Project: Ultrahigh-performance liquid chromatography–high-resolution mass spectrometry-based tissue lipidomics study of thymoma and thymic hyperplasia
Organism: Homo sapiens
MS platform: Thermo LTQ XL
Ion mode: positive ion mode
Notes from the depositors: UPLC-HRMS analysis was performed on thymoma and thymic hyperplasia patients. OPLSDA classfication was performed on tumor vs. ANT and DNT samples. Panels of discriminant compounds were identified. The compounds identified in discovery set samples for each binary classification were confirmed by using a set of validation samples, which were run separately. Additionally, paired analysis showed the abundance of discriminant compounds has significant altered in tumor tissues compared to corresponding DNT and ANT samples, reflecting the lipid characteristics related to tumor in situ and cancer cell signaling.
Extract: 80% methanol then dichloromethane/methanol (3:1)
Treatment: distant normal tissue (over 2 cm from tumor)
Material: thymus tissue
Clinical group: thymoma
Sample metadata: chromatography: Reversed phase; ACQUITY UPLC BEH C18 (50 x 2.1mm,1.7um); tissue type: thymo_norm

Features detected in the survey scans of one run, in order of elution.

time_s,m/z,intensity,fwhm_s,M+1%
1009,116.143,5.9e4,12,-
1009,811.756,2.1e4,10,-
1009,121.124,9.4e3,11,-
1009,231.116,8.9e3,7,-
1009,122.096,5.6e3,9,-
1009,100.075,5.4e3,9,-
1009,131.117,4.7e3,10,-
1009,660.637,4.6e3,6,-
1009,432.237,4.5e3,9,-
1009,734.735,4.4e3,7,-
1009,109.075,4.2e3,8,-
1009,203.052,4.1e3,9,-
1009,1142.270,3.7e3,8,-
1009,921.307,3.5e3,5,-
1009,126.054,7.1e3,7,-
1009,186.043,6.8e3,6,-
1009,360.361,5.8e3,9,-
1009,119.089,4.4e3,10,-
1010,865.722,1.6e4,7,54
1010,839.707,1.1e4,8,62
1010,158.081,5.4e3,9,-
1010,829.667,4.2e3,7,-
1010,172.096,4.0e3,6,-
1010,907.711,3.8e3,5,-
1010,161.070,3.2e3,6,-
1011,912.798,5.6e4,7,59
1011,117.138,3.5e4,11,-
1011,324.216,3.5e4,10,17
1011,940.828,1.7e4,7,60
1011,105.648,1.3e4,6,-
1011,891.805,8.5e3,5,-
1011,813.692,8.4e3,8,-
1011,708.509,7.3e3,11,48
1011,945.724,5.7e3,6,59
1011,1004.862,5.1e3,7,-
1011,811.738,4.6e3,9,-
1011,464.371,4.0e3,6,-
1012,102.757,5.0e4,10,-
1012,978.844,4.4e4,8,70
1012,436.340,3.4e4,9,21
